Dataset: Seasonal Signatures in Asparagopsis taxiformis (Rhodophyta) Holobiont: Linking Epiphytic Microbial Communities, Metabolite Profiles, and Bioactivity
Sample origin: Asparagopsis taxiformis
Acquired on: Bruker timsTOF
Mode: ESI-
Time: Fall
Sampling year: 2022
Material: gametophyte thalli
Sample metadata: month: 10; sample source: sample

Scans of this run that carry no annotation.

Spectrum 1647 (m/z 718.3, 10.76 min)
<masses>312.3 578.3</masses>
<heights>1.000 0.088</heights>

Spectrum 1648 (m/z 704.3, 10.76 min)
<masses>641.6 642.5 642.6 643.6 644.6</masses>
<heights>0.223 0.075 1.000 0.550 0.131</heights>

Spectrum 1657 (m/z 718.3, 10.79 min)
<masses>255.2 312.3 313.3</masses>
<heights>0.110 1.000 0.170</heights>

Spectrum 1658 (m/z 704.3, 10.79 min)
<masses>210.1 255.2 641.6 642.6 643.3 643.6 644.6 644.6</masses>
<heights>0.058 0.062 0.101 1.000 0.060 0.428 0.201 0.199</heights>

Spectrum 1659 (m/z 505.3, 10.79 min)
<masses>459.3 460.3 461.3</masses>
<heights>1.000 0.313 0.085</heights>

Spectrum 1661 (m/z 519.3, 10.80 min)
<masses>159.1 247.1 459.3 460.3 473.4 474.4 475.4 478.3</masses>
<heights>0.044 0.048 0.374 0.174 1.000 0.350 0.094 0.052</heights>

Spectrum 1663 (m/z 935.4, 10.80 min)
<masses>126.9 377.3 807.5 809.5 935.4</masses>
<heights>1.000 0.054 0.115 0.042 0.124</heights>

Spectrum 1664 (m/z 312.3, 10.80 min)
<masses>126.9 266.8 312.3</masses>
<heights>0.763 1.000 0.619</heights>

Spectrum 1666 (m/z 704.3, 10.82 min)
<masses>312.3 524.0 641.6 642.5 642.6 643.6 644.6 645.6 682.8</masses>
<heights>0.185 0.083 0.326 0.075 1.000 0.584 0.157 0.083 0.102</heights>

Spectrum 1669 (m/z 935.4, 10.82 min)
<masses>126.9 807.5 808.5 809.5 935.4</masses>
<heights>1.000 0.168 0.051 0.060 0.138</heights>

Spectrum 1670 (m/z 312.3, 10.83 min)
<masses>221.1 264.3 312.3</masses>
<heights>1.000 0.645 0.661</heights>

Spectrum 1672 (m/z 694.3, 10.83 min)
<masses>174.8 227.2 365.3</masses>
<heights>0.887 0.887 1.000</heights>

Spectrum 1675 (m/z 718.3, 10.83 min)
<masses>126.9 312.3 313.3</masses>
<heights>0.048 1.000 0.103</heights>

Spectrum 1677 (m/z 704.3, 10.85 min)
<masses>126.9 255.2 284.3 312.3 313.3 365.3 530.0 641.6 642.6 643.6 644.6 646.6</masses>
<heights>0.079 0.100 0.066 0.182 0.158 0.084 0.073 0.245 1.000 0.587 0.127 0.068</heights>

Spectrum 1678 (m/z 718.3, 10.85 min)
<masses>312.3 313.3 314.3</masses>
<heights>1.000 0.278 0.063</heights>

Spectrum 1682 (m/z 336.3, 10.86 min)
<masses>336.3</masses>
<heights>1.000</heights>

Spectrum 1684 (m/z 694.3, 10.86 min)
<masses>693.4</masses>
<heights>1.000</heights>

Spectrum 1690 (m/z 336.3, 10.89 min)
<masses>336.3</masses>
<heights>1.000</heights>

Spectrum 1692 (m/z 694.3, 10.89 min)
<masses>126.9 596.9 694.4</masses>
<heights>1.000 0.425 0.517</heights>

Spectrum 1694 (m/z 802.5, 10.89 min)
<masses>126.9 227.2 235.1 255.2 281.3 391.2 417.2 755.6 802.5</masses>
<heights>0.298 0.087 0.140 0.136 0.146 0.150 0.099 0.083 1.000</heights>

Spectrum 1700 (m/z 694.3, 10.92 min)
<masses>693.4</masses>
<heights>1.000</heights>

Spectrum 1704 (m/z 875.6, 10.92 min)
<masses>126.9 216.8 875.6</masses>
<heights>0.204 0.072 1.000</heights>

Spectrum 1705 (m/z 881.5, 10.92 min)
<masses>301.2 302.2 537.3</masses>
<heights>1.000 0.179 0.109</heights>

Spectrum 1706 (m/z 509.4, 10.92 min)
<masses>363.2 433.3</masses>
<heights>1.000 0.810</heights>

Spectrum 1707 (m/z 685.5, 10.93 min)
<masses>281.3 283.3 283.3 533.3 641.6 685.5</masses>
<heights>0.110 0.217 0.208 0.107 0.597 1.000</heights>

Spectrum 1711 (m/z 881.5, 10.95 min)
<masses>301.2 302.2 537.3</masses>
<heights>1.000 0.230 0.092</heights>

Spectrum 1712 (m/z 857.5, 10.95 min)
<masses>126.9 255.2 299.2 301.2 305.2 491.3 541.3 779.5 779.6 780.5 797.5 798.5 799.5 857.5</masses>
<heights>0.953 0.389 0.184 0.192 0.961 0.363 0.158 0.423 0.261 0.303 0.735 0.474 0.218 1.000</heights>

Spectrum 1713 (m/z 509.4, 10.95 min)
<masses>433.3 509.3</masses>
<heights>0.982 1.000</heights>

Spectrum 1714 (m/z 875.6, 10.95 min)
<masses>118.4 126.9 875.6</masses>
<heights>0.135 0.382 1.000</heights>

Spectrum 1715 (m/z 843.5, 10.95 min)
<masses>126.9 199.2 235.1 253.1 255.2 301.2 305.2 323.2 491.3 797.5 798.5 799.0 843.6</masses>
<heights>0.361 0.210 0.277 0.160 0.647 0.340 0.563 0.471 0.420 1.000 0.294 0.168 0.252</heights>

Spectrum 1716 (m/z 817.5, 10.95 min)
<masses>126.9 249.2 251.2 255.2 262.8 275.2 281.3 282.3 301.2 302.2 303.2 491.3 537.3 561.4 817.5 817.6</masses>
<heights>0.116 0.067 0.367 0.178 0.069 0.077 0.110 0.075 1.000 0.120 0.091 0.087 0.118 0.058 0.097 0.055</heights>

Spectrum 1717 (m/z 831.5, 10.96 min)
<masses>126.9 249.2 251.2 251.2 252.2 253.1 277.2 301.2 302.2 487.3 537.3 771.5 785.7 786.7 787.7</masses>
<heights>0.094 0.114 0.041 0.740 0.058 0.053 0.057 1.000 0.155 0.057 0.079 0.047 0.330 0.173 0.043</heights>

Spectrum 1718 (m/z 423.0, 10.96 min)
<masses>365.3</masses>
<heights>1.000</heights>

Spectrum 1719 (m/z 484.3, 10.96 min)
<masses>126.9</masses>
<heights>1.000</heights>

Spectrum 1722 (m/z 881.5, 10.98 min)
<masses>301.2 302.2 537.3</masses>
<heights>1.000 0.180 0.080</heights>

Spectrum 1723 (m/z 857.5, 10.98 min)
<masses>126.9 216.8 255.2 305.2 323.2 779.5 797.5 798.6 857.5</masses>
<heights>0.625 0.200 0.200 0.300 0.385 0.290 0.535 0.455 1.000</heights>

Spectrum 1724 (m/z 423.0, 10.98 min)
<masses>365.3</masses>
<heights>1.000</heights>

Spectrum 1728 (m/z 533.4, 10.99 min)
<masses>473.4 474.4 475.4 533.3</masses>
<heights>1.000 0.365 0.084 0.084</heights>

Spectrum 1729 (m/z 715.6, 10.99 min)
<masses>301.2 312.3 671.3 715.4 715.6</masses>
<heights>0.051 1.000 0.051 0.068 0.529</heights>

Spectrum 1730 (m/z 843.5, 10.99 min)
<masses>126.9 255.2 301.2 323.2 491.3 523.3 779.5 797.5 798.5</masses>
<heights>1.000 0.598 0.629 0.307 0.212 0.212 0.249 0.466 0.360</heights>

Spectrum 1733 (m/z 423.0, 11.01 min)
<masses>365.3</masses>
<heights>1.000</heights>

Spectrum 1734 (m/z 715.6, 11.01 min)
<masses>312.3 578.3 715.6</masses>
<heights>1.000 0.070 0.427</heights>

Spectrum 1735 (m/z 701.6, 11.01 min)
<masses>126.9 312.3 641.5 641.6 642.6 643.6 701.5</masses>
<heights>0.068 0.086 0.042 1.000 0.564 0.115 0.052</heights>

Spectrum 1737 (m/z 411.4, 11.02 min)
<masses>365.3 366.3 411.4</masses>
<heights>0.552 0.213 1.000</heights>

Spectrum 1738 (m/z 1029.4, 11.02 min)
<masses>126.9</masses>
<heights>1.000</heights>

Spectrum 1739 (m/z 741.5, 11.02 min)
<masses>126.9 227.2 235.1 249.2 250.1 250.2 308.2 463.3 677.4 678.5 741.5</masses>
<heights>0.107 0.550 0.146 1.000 0.072 0.107 0.069 0.152 0.106 0.154 0.078</heights>

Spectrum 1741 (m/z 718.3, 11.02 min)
<masses>312.3 313.3</masses>
<heights>1.000 0.221</heights>

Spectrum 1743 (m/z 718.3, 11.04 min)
<masses>312.3 313.3</masses>
<heights>1.000 0.139</heights>

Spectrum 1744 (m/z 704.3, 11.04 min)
<masses>126.9 312.3 313.3 498.6 640.0 641.6 642.6 643.6 644.6 702.5</masses>
<heights>0.078 0.405 0.098 0.066 0.060 0.188 1.000 0.288 0.072 0.079</heights>

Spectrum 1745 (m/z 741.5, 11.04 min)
<masses>126.9 227.2 227.2 228.2 235.1 249.2 250.2 253.1 265.1 463.3 464.3 485.3 695.5</masses>
<heights>0.212 0.065 0.801 0.074 0.065 1.000 0.237 0.139 0.062 0.202 0.062 0.090 0.070</heights>

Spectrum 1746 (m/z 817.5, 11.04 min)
<masses>126.9 179.1 249.2 250.2 251.2 252.2 253.1 255.2 256.2 281.2 282.3 301.2 302.2 303.2 304.2 491.3 492.3 537.3 539.3 540.3 771.5 817.5</masses>
<heights>0.121 0.085 0.721 0.083 0.359 0.114 0.107 0.543 0.149 0.583 0.104 0.989 0.110 1.000 0.138 0.128 0.072 0.096 0.094 0.077 0.103 0.187</heights>

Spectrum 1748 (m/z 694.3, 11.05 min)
<masses>126.9 141.1 218.8 227.2 255.2</masses>
<heights>0.787 0.600 0.653 1.000 0.667</heights>

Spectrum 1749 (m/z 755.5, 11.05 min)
<masses>113.0 126.9 213.8 227.2 228.2 235.1 249.2 250.2 251.3 255.2 281.2 281.2 463.3 464.3 485.3 533.3 696.5</masses>
<heights>0.109 0.118 0.041 0.799 0.164 0.088 1.000 0.242 0.051 0.081 0.060 0.060 0.189 0.058 0.056 0.044 0.049</heights>

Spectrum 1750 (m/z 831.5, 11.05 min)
<masses>126.9 224.1 235.1 249.2 250.2 251.2 252.2 253.1 301.2 301.2 302.2 303.2 304.2 485.3 537.3 538.3 539.3 785.7 786.7 787.7</masses>
<heights>0.057 0.041 0.081 0.750 0.156 0.437 0.089 0.130 0.042 1.000 0.236 0.934 0.200 0.076 0.072 0.064 0.146 0.450 0.215 0.084</heights>

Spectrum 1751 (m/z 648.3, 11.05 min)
<masses>311.2 646.5</masses>
<heights>1.000 0.902</heights>

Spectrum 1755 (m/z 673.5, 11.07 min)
<masses>155.1 269.2 282.3 283.3 284.3 673.5</masses>
<heights>0.075 0.182 0.091 0.302 0.087 1.000</heights>

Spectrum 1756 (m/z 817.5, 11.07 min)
<masses>126.9 157.1 235.1 249.2 251.2 253.1 255.2 256.2 281.2 282.3 301.2 302.2 303.2 304.2 491.3 492.3 517.3 537.3 538.3 539.3 755.6 817.5</masses>
<heights>0.180 0.086 0.107 0.778 0.500 0.194 0.978 0.107 1.000 0.110 0.735 0.136 0.711 0.113 0.211 0.101 0.079 0.163 0.100 0.172 0.268 0.158</heights>

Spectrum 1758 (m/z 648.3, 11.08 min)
<masses>256.2</masses>
<heights>1.000</heights>

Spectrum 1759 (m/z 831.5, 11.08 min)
<masses>126.9 249.2 250.2 251.2 252.2 256.3 301.2 302.2 303.2 304.2 485.3 531.4 537.3 538.3 539.3 771.5 785.7 786.7 787.7 787.7 831.5</masses>
<heights>0.198 0.606 0.066 0.469 0.084 0.042 1.000 0.119 0.583 0.188 0.053 0.045 0.107 0.064 0.113 0.059 0.366 0.175 0.064 0.046 0.095</heights>

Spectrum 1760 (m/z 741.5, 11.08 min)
<masses>126.9 227.2 235.1 249.2 355.3 463.3 464.3 593.3 677.5 679.5</masses>
<heights>0.416 0.841 0.144 1.000 0.172 0.183 0.162 0.148 0.183 0.148</heights>

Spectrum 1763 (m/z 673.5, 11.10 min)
<masses>126.9 255.2 269.2 283.3 284.2 297.3 673.5</masses>
<heights>0.107 0.080 0.077 0.219 0.082 0.098 1.000</heights>

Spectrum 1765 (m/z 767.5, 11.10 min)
<masses>113.0 126.9 235.1 249.2 250.2 251.2 252.2 253.1 253.2 254.2 293.2 485.3 487.3 487.3 489.3 701.5 702.5 721.5 765.5 767.5 767.5</masses>
<heights>0.074 1.000 0.082 0.423 0.188 0.233 0.079 0.062 0.497 0.102 0.069 0.080 0.094 0.063 0.205 0.111 0.170 0.094 0.099 0.136 0.069</heights>

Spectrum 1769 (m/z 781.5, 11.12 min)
<masses>126.9 235.1 249.2 250.2 251.2 253.1 253.2 254.2 403.4 485.3 489.3 701.5 721.5</masses>
<heights>0.226 0.097 1.000 0.126 0.185 0.076 0.992 0.143 0.043 0.050 0.157 0.060 0.086</heights>
